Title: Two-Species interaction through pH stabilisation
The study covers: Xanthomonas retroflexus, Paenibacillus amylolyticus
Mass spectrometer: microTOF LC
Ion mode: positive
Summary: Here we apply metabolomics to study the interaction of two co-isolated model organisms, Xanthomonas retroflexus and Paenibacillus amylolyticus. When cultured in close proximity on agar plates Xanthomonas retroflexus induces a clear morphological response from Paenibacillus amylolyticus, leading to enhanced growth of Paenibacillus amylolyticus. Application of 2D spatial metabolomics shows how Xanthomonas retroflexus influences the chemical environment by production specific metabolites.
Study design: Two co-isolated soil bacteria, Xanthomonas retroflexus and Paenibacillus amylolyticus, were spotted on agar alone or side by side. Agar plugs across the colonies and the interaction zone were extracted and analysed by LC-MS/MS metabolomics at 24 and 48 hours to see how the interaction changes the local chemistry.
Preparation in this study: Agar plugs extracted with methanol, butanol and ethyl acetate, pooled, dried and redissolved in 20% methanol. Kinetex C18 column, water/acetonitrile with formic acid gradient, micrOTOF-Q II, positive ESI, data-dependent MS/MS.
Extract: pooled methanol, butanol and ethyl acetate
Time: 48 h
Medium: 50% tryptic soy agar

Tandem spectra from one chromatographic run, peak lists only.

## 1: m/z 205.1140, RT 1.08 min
#Product m/z, Intensity
118.086, 999
146.077, 673
143.090, 617
115.074, 417
144.097, 324
142.083, 286
117.079, 286
132.099, 245
130.084, 189
170.076, 140
159.109, 107
119.090, 103
116.080, 74
91.078, 70
188.084, 65
147.082, 62
155.077, 62
145.103, 33

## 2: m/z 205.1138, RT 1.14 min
#Product m/z, Intensity
118.086, 999
143.090, 738
146.078, 630
115.075, 473
142.083, 365
144.098, 336
117.079, 314
130.084, 266
170.075, 260
132.099, 221
91.077, 113
159.109, 109
119.087, 89
147.081, 79
116.077, 71
188.085, 65
128.071, 41
155.078, 39

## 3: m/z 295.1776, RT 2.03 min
#Product m/z, Intensity
136.094, 999
119.069, 497
91.077, 275
137.095, 105
118.086, 83
107.068, 55

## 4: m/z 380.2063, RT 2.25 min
#Product m/z, Intensity
272.147, 999
315.186, 454
375.187, 361
255.122, 251
227.128, 156
213.102, 149
130.069, 138
183.143, 134
200.165, 134
273.150, 131
316.186, 83
112.107, 72
376.187, 64
127.110, 61
256.125, 55
195.090, 51
147.095, 46
358.160, 44

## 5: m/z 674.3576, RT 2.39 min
#Product m/z, Intensity
244.142, 999
233.142, 127
245.144, 101
147.095, 70
261.137, 61
504.249, 59
268.176, 54
407.196, 48
227.116, 26

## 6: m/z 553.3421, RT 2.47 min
#Product m/z, Intensity
244.142, 999
211.158, 215
147.095, 113
245.145, 103
183.165, 77
227.115, 53
197.143, 27
310.221, 26
212.161, 26
169.149, 24
130.068, 23
292.213, 20

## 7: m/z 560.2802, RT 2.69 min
#Product m/z, Intensity
245.127, 999
169.115, 314
141.120, 200
120.102, 158
246.130, 155
129.121, 130
316.171, 115
217.140, 114
171.094, 108
244.142, 104
392.195, 64
219.149, 63
185.176, 58
183.165, 57
115.108, 54
298.160, 51
189.102, 50
201.132, 48

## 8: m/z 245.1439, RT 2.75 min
#Product m/z, Intensity
154.092, 999
120.101, 925
153.084, 266
172.129, 208
98.082, 161
217.146, 122
155.094, 120
245.142, 115
103.076, 104
137.091, 63
125.091, 61
121.107, 55

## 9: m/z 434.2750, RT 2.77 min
#Product m/z, Intensity
244.141, 999
129.122, 500
147.095, 407
216.146, 368
315.210, 299
110.092, 266
297.202, 252
353.230, 214
256.178, 208
263.150, 208
428.291, 177
254.162, 175
130.072, 174
270.191, 168
226.135, 164
245.142, 163
227.118, 152
369.254, 150

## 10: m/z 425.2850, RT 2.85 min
#Product m/z, Intensity
211.158, 999
197.142, 496
183.164, 460
169.150, 437
212.161, 218
215.152, 127
116.091, 125
310.223, 86
120.101, 71
170.154, 70
312.200, 67
198.147, 56
184.166, 54
98.081, 35
126.076, 30
313.201, 29
284.136, 29
245.135, 27

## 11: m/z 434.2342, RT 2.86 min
#Product m/z, Intensity
110.093, 999
263.150, 811
129.121, 491
176.135, 280
226.131, 231
337.159, 211
251.160, 194
234.140, 190
120.100, 188
207.163, 184
217.145, 178
355.171, 170
244.141, 150
166.078, 133
289.171, 131
221.151, 125
181.076, 123
235.132, 114

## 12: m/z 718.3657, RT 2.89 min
#Product m/z, Intensity
341.190, 999
244.141, 394
342.192, 178
245.139, 123
231.129, 84
203.136, 77
488.252, 62
217.147, 44
324.164, 37
404.171, 36
147.095, 34
120.103, 28
171.091, 27
378.194, 26
155.134, 25
195.124, 23
475.237, 21

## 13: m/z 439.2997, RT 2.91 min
#Product m/z, Intensity
229.168, 999
326.215, 708
230.170, 158
183.165, 131
327.218, 117
211.157, 108
98.082, 40
195.128, 28
126.073, 23

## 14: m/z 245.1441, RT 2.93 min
#Product m/z, Intensity
154.091, 999
120.101, 874
172.129, 249
153.085, 210
98.081, 158
217.147, 144
103.077, 140
155.095, 114
121.103, 72
137.088, 55
199.138, 30
126.096, 28
148.092, 27

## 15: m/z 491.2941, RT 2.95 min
#Product m/z, Intensity
229.168, 999
235.156, 221
136.095, 205
245.140, 182
230.171, 140
244.142, 61
263.152, 34
246.142, 27
129.122, 24
120.101, 21

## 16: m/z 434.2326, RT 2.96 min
#Product m/z, Intensity
263.149, 999
110.093, 995
129.122, 638
176.134, 454
226.130, 246
355.166, 218
235.135, 217
207.163, 217
120.101, 204
351.258, 199
264.149, 192
244.141, 191
251.162, 190
337.157, 162
234.141, 155
221.153, 141
181.078, 137
233.154, 133

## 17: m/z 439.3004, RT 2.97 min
#Product m/z, Intensity
229.167, 999
326.216, 722
211.158, 240
183.164, 209
230.170, 124
327.218, 113
212.161, 42
126.075, 37
98.082, 36
195.125, 33
116.091, 27
184.168, 24

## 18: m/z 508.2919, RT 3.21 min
#Product m/z, Intensity
229.167, 999
337.231, 517
136.095, 512
244.178, 427
217.147, 294
230.170, 244
252.146, 229
183.164, 221
155.100, 220
365.224, 162
249.171, 150
338.233, 137
233.141, 132
261.134, 115
120.102, 104
240.183, 84
390.181, 83
147.132, 83

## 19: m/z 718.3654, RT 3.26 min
#Product m/z, Intensity
341.190, 999
244.141, 520
342.192, 171
245.142, 134
231.129, 122
203.137, 90
217.145, 58
147.094, 52
155.132, 44
120.103, 43
488.252, 40
404.169, 35
378.192, 27
324.164, 26
227.114, 26
195.126, 23
328.177, 21

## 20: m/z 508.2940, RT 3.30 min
#Product m/z, Intensity
337.230, 999
244.178, 773
217.148, 650
136.095, 487
365.224, 452
155.099, 417
183.164, 383
252.146, 373
233.142, 273
120.101, 245
245.147, 199
261.135, 195
338.232, 170
226.168, 167
240.183, 165
147.131, 127
218.149, 123
484.296, 110

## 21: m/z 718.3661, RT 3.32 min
#Product m/z, Intensity
341.190, 999
244.141, 400
342.194, 160
245.143, 102
231.128, 97
203.135, 75
217.147, 51
488.254, 45
120.101, 42
147.094, 35
404.170, 34
195.127, 34
378.191, 32
155.134, 28
324.166, 24
343.196, 22

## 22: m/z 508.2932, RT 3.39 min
#Product m/z, Intensity
244.178, 999
337.232, 965
217.147, 754
365.225, 582
155.099, 406
252.145, 379
136.095, 354
183.163, 312
233.141, 309
245.147, 280
261.133, 231
120.101, 204
338.231, 187
226.166, 173
240.182, 161
218.148, 158
366.229, 132
399.205, 107

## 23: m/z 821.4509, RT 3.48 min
#Product m/z, Intensity
437.206, 999
215.152, 813
409.213, 590
338.142, 437
169.149, 398
272.170, 365
438.210, 237
385.249, 169
550.289, 150
581.367, 126
197.142, 116
367.239, 108
410.212, 101
310.219, 82
607.305, 75
216.153, 71
273.174, 69
155.099, 58

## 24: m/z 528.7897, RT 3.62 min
#Product m/z, Intensity
284.134, 999
186.138, 297
397.215, 272
155.100, 222
369.221, 204
219.146, 148
169.115, 110
141.122, 108
127.106, 106
256.138, 97
285.137, 95
132.120, 81
300.166, 68
201.138, 63
370.224, 62
173.144, 61
468.278, 60
398.214, 60

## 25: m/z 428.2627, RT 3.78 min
#Product m/z, Intensity
298.186, 999
397.249, 461
199.123, 406
197.142, 397
296.206, 396
263.148, 391
169.149, 292
171.130, 204
280.176, 202
299.186, 161
369.258, 135
398.252, 118
297.209, 72
264.150, 71
236.154, 66
379.243, 64
300.192, 60
279.177, 57

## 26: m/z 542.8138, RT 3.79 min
#Product m/z, Intensity
263.149, 999
360.196, 545
197.143, 297
296.206, 297
230.126, 288
169.148, 249
264.152, 199
298.188, 163
331.168, 145
361.201, 119
397.249, 96
199.126, 84
195.096, 67
280.174, 67
297.209, 65
119.102, 64
213.105, 51
198.147, 50

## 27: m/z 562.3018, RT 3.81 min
#Product m/z, Intensity
263.149, 999
226.167, 254
120.101, 249
326.180, 196
264.154, 157
536.286, 151
129.121, 147
373.229, 141
217.145, 122
389.225, 113
181.113, 106
169.151, 105
209.106, 98
197.144, 94
274.167, 94
303.182, 92
245.143, 84
317.180, 79

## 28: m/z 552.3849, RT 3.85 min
#Product m/z, Intensity
229.167, 999
211.158, 531
183.164, 236
230.170, 130
324.235, 90
212.161, 66
306.227, 40
342.248, 39
184.167, 28
439.296, 24
325.237, 20
231.174, 20

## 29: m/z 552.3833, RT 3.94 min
#Product m/z, Intensity
229.167, 999
211.158, 590
183.165, 195
230.170, 141
324.236, 89
212.160, 76
306.226, 62
342.244, 49
184.165, 31
439.295, 30
552.380, 22
421.292, 21
255.182, 21

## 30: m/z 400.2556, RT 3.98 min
#Product m/z, Intensity
214.141, 999
169.125, 625
112.109, 573
197.117, 498
311.193, 395
249.112, 298
221.116, 288
217.147, 246
186.149, 225
127.107, 220
183.163, 198
157.120, 178

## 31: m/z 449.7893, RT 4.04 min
#Product m/z, Intensity
430.258, 999
214.143, 467
413.234, 378
197.117, 334
431.260, 310
169.124, 265
112.108, 199
183.164, 160
231.182, 134
311.191, 131
217.149, 122
142.116, 116
186.150, 115
441.225, 112
414.239, 104
155.099, 102
294.168, 82
157.125, 79

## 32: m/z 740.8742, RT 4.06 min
#Product m/z, Intensity
263.149, 999
217.145, 308
226.167, 235
233.108, 210
264.152, 183
185.107, 163
245.139, 129
389.223, 105
261.106, 99
714.378, 82
326.179, 72
166.102, 70
633.338, 70
358.150, 59
209.101, 52
167.096, 51
218.152, 48
366.203, 41

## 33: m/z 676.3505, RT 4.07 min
#Product m/z, Intensity
263.149, 999
226.167, 293
217.146, 197
264.152, 183
376.178, 146
245.139, 132
389.224, 117
326.180, 107
229.112, 100
120.101, 97
209.106, 86
181.112, 84
169.149, 78
166.103, 77
201.122, 70
390.223, 63
129.119, 60
489.232, 59

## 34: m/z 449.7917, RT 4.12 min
#Product m/z, Intensity
430.258, 999
214.144, 288
413.232, 287
431.262, 236
197.118, 205
169.125, 188
441.225, 122
183.165, 115
112.108, 112
142.115, 103
155.099, 83
311.190, 82
414.238, 72
231.182, 72
217.146, 67
157.127, 63
294.164, 48
120.100, 46

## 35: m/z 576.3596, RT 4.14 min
#Product m/z, Intensity
390.735, 999
404.732, 786
342.212, 515
231.183, 471
391.236, 460
405.235, 390
155.099, 332
183.166, 291
410.257, 287
356.208, 246
331.200, 211
211.158, 182
313.700, 167
467.278, 163
342.714, 157
317.202, 141
240.168, 137
127.105, 136

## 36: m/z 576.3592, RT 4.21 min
#Product m/z, Intensity
404.732, 999
390.736, 891
342.211, 717
391.239, 551
405.236, 522
231.184, 407
183.164, 370
342.711, 353
211.159, 270
240.167, 253
331.203, 249
155.099, 229
356.208, 225
317.206, 222
410.256, 222
313.705, 192
391.738, 192
405.735, 182

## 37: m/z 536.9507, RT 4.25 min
#Product m/z, Intensity
263.149, 999
226.167, 511
129.122, 494
217.145, 354
240.147, 316
245.141, 298
169.149, 278
326.180, 244
120.101, 204
197.141, 183
264.154, 176
389.206, 158
136.094, 153
261.125, 147
181.121, 146
371.195, 142
213.139, 138
258.155, 118

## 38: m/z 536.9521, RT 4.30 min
#Product m/z, Intensity
263.149, 999
129.121, 554
226.167, 546
240.147, 365
217.145, 320
169.150, 286
245.140, 262
389.202, 236
326.177, 212
120.101, 201
197.143, 185
264.155, 181
371.195, 178
136.095, 174
258.157, 156
213.139, 136
241.134, 130
372.173, 129

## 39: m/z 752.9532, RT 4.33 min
#Product m/z, Intensity
360.198, 999
263.150, 561
361.201, 187
264.153, 68
308.204, 50
195.128, 47
638.354, 46
409.248, 43
211.158, 43
183.166, 32
751.438, 31
197.143, 29
126.077, 27
537.310, 25
362.205, 25
620.341, 21
312.201, 21
541.292, 20

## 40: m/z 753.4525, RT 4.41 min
#Product m/z, Intensity
360.196, 999
263.149, 546
361.199, 274
264.153, 82
211.157, 63
195.127, 57
638.352, 52
197.140, 42
537.302, 41
308.203, 33
126.074, 30
409.244, 30
639.349, 26
362.212, 24
620.336, 23
391.236, 21
650.380, 21
421.281, 21

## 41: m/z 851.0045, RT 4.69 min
#Product m/z, Intensity
437.207, 999
409.213, 758
231.183, 660
169.150, 612
338.141, 530
438.210, 347
441.311, 328
211.158, 245
183.165, 232
550.289, 218
324.237, 197
197.143, 146
410.220, 117
310.222, 104
461.272, 97
607.305, 95
442.315, 89
339.145, 88

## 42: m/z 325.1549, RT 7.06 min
#Product m/z, Intensity
195.094, 999
205.081, 797
223.088, 795
167.101, 774
178.093, 687
179.100, 360
177.084, 339
233.073, 266
196.099, 176
194.086, 166
152.078, 155
206.082, 140
168.104, 137
224.091, 127
165.086, 118
105.055, 84
166.092, 83
180.103, 79

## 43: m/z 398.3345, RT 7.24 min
#Product m/z, Intensity
352.328, 999
184.149, 304
353.331, 275
398.331, 181
138.147, 121
98.081, 66
212.144, 66
128.088, 52
166.139, 45
156.083, 43
230.151, 43
185.152, 40
284.263, 34
144.082, 33
127.059, 24
354.335, 22

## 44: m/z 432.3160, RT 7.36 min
#Product m/z, Intensity
386.311, 999
218.131, 551
387.314, 277
172.127, 205
200.122, 130
246.122, 114
219.137, 93
432.312, 84
388.320, 39

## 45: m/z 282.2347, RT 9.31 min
#Product m/z, Intensity
282.232, 999
134.116, 576
211.149, 162
210.141, 119
135.120, 39
212.148, 26
106.087, 18
170.114, 12

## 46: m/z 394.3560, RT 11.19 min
#Product m/z, Intensity
394.351, 999
134.115, 113

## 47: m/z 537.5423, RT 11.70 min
#Product m/z, Intensity
282.289, 999
283.289, 179
281.303, 124
299.312, 85
300.323, 36

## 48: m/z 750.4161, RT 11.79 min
#Product m/z, Intensity
709.380, 999
710.384, 441
711.379, 435
712.381, 119
693.343, 45
694.347, 23
695.347, 21

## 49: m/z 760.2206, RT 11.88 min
#Product m/z, Intensity
299.070, 999
355.075, 606
359.034, 493
281.060, 340
239.106, 301
225.056, 278
415.039, 271
300.073, 202
223.077, 194
356.075, 185
221.095, 168
167.071, 163
341.025, 162
360.033, 158
285.019, 137
429.090, 136
301.068, 134
149.063, 114

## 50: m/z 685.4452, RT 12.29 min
#Product m/z, Intensity
685.438, 999
496.272, 67
553.341, 44
552.341, 34
440.213, 33
497.272, 28

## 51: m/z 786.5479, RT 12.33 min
#Product m/z, Intensity
124.106, 999
551.331, 281
495.267, 272
607.391, 216
123.111, 128
496.270, 107
439.206, 93
552.337, 89
663.459, 75
125.105, 72
608.394, 70
664.460, 36
497.275, 31
440.214, 26
383.141, 24
609.408, 23
553.335, 22

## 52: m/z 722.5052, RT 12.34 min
#Product m/z, Intensity
551.327, 999
495.266, 943
685.434, 691
607.394, 463
439.203, 294
496.268, 274
552.332, 266
608.391, 254
383.146, 100
663.452, 97
686.436, 97
440.208, 86
609.407, 69
553.340, 62
327.086, 54
664.456, 51
441.214, 51
497.285, 43

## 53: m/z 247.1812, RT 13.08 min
#Product m/z, Intensity
124.106, 999
148.104, 346
165.130, 134
107.080, 76
125.108, 66
189.131, 40
